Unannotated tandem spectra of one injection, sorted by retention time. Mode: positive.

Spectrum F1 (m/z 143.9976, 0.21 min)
strong (>30%): 84.9605
medium (5-30%): 84.0811 86.0977 102.9706
weak (<5%): 68.9828 83.0598 86.9944 99.0319 105.0068 110.0698 112.1107 117.0409

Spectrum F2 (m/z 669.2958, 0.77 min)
strong (>30%): 232.0934 622.0297
medium (5-30%): 86.0982 159.0771 186.0861 204.0963 214.0820 233.0982 276.1573 317.1788 327.1659 345.1779 489.2394 507.2367 508.2448 623.0334
weak (<5%): 258.1437 300.1569 402.2046 539.9977

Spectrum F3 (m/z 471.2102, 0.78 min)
strong (>30%): 195.0777 223.0722
medium (5-30%): 116.0729 122.0611 128.0554 132.0676 174.0549 189.0724 209.0922 210.1028 224.0779 294.1469 295.1480 322.1420 323.1092
weak (<5%): 173.0967 196.0810

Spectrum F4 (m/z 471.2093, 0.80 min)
strong (>30%): 195.0776 223.0720
medium (5-30%): 120.0455 132.0689 189.0753 196.0802 209.0919 224.0746 294.1484 322.1374
weak (<5%): 138.0577 161.0719 174.0584 177.0638 232.1435

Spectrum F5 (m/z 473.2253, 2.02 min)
strong (>30%): 195.0773 223.0713
medium (5-30%): 116.0718 122.0618 196.0830 224.0757 294.1442 322.1440
weak (<5%): 133.0770 149.0697 166.0510 173.0540 210.0627 213.0880 215.1423 232.1481 242.0811

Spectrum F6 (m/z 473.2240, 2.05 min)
strong (>30%): 195.0767 223.0714
medium (5-30%): 116.0712 196.0779 213.0882 224.0760 294.1441 322.1416
weak (<5%): 122.0621 149.0714 167.0822 180.0913 232.1463 276.1319 295.1525

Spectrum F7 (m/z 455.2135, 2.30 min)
strong (>30%): 195.0763 223.0718
medium (5-30%): 116.0721 189.0880 196.0799 224.0767 294.1464 322.1389
weak (<5%): 122.0606 155.0805 166.0505 171.0758 213.0885 232.1424 276.1365 286.1390

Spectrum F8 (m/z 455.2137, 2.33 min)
strong (>30%): 195.0770 223.0720
medium (5-30%): 116.0716 196.0806 224.0759 294.1456 322.1392
weak (<5%): 122.0600 161.0711 166.0516 232.1431 245.1523

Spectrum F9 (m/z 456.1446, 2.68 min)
strong (>30%): 160.0443 195.0773 223.0717
medium (5-30%): 114.0385 116.0719 162.0543 171.0795 185.0577 187.0535 196.0821 217.0609 218.0619 224.0760 235.0713 252.0861 294.1431 307.0943 321.0906 349.0858 359.1227
weak (<5%): 107.0489 122.0594 146.0470 189.0676 255.0467 275.0836 305.0929 322.1402

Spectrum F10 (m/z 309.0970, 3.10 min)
strong (>30%): 145.0294 177.0549
medium (5-30%): 86.0978 117.0347 146.0309 149.0612 178.0579
weak (<5%): 84.0800 91.0566 120.0829 135.1034 143.0829 152.0750 223.0680

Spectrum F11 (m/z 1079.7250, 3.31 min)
strong (>30%): 187.1083
medium (5-30%): 159.0925 188.1128 204.0880 1079.7229
weak (<5%): 70.0651 86.0978 102.0549 130.0625 145.0621 168.0649 173.0915 186.0729 189.0886 286.1791 386.2072 984.6814 985.3375 1074.0320

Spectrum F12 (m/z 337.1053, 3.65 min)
strong (>30%): 202.1231 216.1395
medium (5-30%): 174.0894 188.1100 201.1169 203.1264 215.1346 217.1438 255.0649
weak (<5%): 119.0866 120.0812 133.1035 164.0680 176.1077 181.0513 186.0911 189.1110 218.0638 218.1518 247.0054 248.1092

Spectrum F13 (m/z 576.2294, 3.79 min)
strong (>30%): 86.0985 209.1321 333.2238 351.2339 476.2452 574.2415
medium (5-30%): 120.0784 126.0237 129.1031 136.0822 143.1178 159.0887 162.0585 173.0936 201.1237 215.1438 219.1141 334.2268 335.2423 340.1574 460.2529 477.2513 478.2424 504.2202 505.1879 570.2419 573.2535 573.3143

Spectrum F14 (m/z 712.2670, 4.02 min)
strong (>30%): 550.2159 712.2674
medium (5-30%): 534.2481 551.2191 552.2178 568.2261
weak (<5%): 409.2359 498.2264 532.2053 535.2514 553.2194 569.2269 696.3055

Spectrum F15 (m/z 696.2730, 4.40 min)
strong (>30%): 696.2719
medium (5-30%): 534.2203 535.2243
weak (<5%): 127.0400 148.0036 423.0834 497.0826 498.0878 500.2446 516.2132 518.2545 519.2595 520.2595 536.2209 576.2305 577.2283 680.3049

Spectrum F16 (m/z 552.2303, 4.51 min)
strong (>30%): 552.2307
weak (<5%): 411.2524 534.2165 535.2241 536.2530

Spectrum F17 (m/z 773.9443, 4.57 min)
strong (>30%): 462.2679 463.2716
medium (5-30%): 319.2428 337.2537 338.2565 464.2700 480.2780 481.2814 498.2886
weak (<5%): 126.0226 208.0643 227.1441 465.2717 482.2797 499.2920 516.2986

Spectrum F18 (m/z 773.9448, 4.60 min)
strong (>30%): 462.2681 463.2717
medium (5-30%): 319.2436 337.2541 338.2573 464.2690 480.2783 481.2823 498.2895
weak (<5%): 126.0223 208.0654 227.1438 465.2712 482.2804 499.2922 516.3000

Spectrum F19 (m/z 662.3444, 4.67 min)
strong (>30%): 462.2679
medium (5-30%): 126.0225 208.0647 337.2532 463.2717 464.2696 480.2781 481.2809
weak (<5%): 213.1644 227.1812 241.1961 319.2423 338.2570 355.2637

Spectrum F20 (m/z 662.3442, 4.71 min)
strong (>30%): 462.2675
medium (5-30%): 126.0216 208.0644 215.1369 241.1925 337.2532 463.2694 464.2700 480.2782 481.2800
weak (<5%): 145.1050 165.0879 225.1657 227.1802 274.1095 316.1567 319.2456 338.2568 355.2646 420.2163 465.2747 482.2764 538.2465 622.0248

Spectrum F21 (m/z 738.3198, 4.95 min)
strong (>30%): 738.3195
medium (5-30%): 558.2603 576.2692 577.2676
weak (<5%): 542.2945 560.2974 561.3004 576.2028 578.2736 579.2669 594.2831 618.2823 722.3604 736.3027

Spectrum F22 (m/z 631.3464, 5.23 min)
strong (>30%): 631.3456
medium (5-30%): 311.1201 455.3145 522.2211 534.2244
weak (<5%): 109.0282 532.1823 536.2278

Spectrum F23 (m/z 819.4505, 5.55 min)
strong (>30%): 819.4469
medium (5-30%): 129.1020 361.0748

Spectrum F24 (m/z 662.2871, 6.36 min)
strong (>30%): 313.1560
medium (5-30%): 190.0865 205.0972 255.1138 299.0997 300.1487 314.1577 331.1304 341.1512 427.1841 455.1853 456.1874 457.1930 529.2515 662.2855
weak (<5%): 162.0791 283.1003 287.1451 315.1286 315.1567 323.1408 329.1481

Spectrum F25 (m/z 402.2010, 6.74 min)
strong (>30%): 402.1984
medium (5-30%): 85.0308 265.1881 283.2655 301.2134 311.2950 400.3408

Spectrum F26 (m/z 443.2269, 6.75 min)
strong (>30%): 402.2030 420.2106
medium (5-30%): 301.2113 403.1989 419.1799 420.1514 421.2089 422.2072 438.2213

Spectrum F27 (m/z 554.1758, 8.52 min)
strong (>30%): 223.0649 285.0092 311.2960 355.0711 551.6328 552.6317
medium (5-30%): 73.0492 184.8888 199.1307 207.0292 224.0671 225.0419 226.0487 267.0008 267.9962 281.0510 283.0539 298.3504 299.0650 299.3492 300.0585 341.0226 356.0730 357.0681 371.1068 550.6254
weak (<5%): 282.0535 312.3008

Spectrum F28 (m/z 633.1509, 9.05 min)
strong (>30%): 633.1503
medium (5-30%): 223.0648 355.0730 357.0699
weak (<5%): 73.0477 207.0331 224.0626 225.0412 225.0631 227.0434 267.9965 268.9935 281.0578 283.0493 283.2641 285.0127 286.0113 287.0059 299.0620 300.0632 301.0602 356.0722 358.0684 359.0296 360.0287 361.0265 373.1013 430.0912

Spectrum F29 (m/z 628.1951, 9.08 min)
strong (>30%): 223.0647 225.0460 285.0104 299.0623 355.0712 356.0704
medium (5-30%): 73.0471 91.0594 149.0455 207.0343 224.0638 226.0444 266.9999 281.0514 282.0539 286.0143 287.0077 300.0642 301.0590 341.0161 357.0654 359.0293 360.0251 371.0999 372.1018 429.0924 445.1172 625.0460

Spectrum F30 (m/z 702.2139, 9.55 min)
strong (>30%): 223.0634 299.0632 355.0707 359.0302 371.1014
medium (5-30%): 73.0475 149.0456 224.0644 225.0434 267.0005 281.0494 282.0531 285.0105 297.0829 300.0632 301.0609 341.0180 342.0178 343.0191 356.0705 357.0724 360.0309 361.0251 372.1036 373.0938 429.0882 430.0881 431.0867

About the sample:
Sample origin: Acinonyx jubatus
Instrument: maXis
Preparation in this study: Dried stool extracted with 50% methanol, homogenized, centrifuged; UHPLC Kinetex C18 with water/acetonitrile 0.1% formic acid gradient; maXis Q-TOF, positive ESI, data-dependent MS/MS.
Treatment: Special Beef diet
Material: feces
Health: healthy
Data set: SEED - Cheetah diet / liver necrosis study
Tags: cheetah, liver, diet, food, fecal
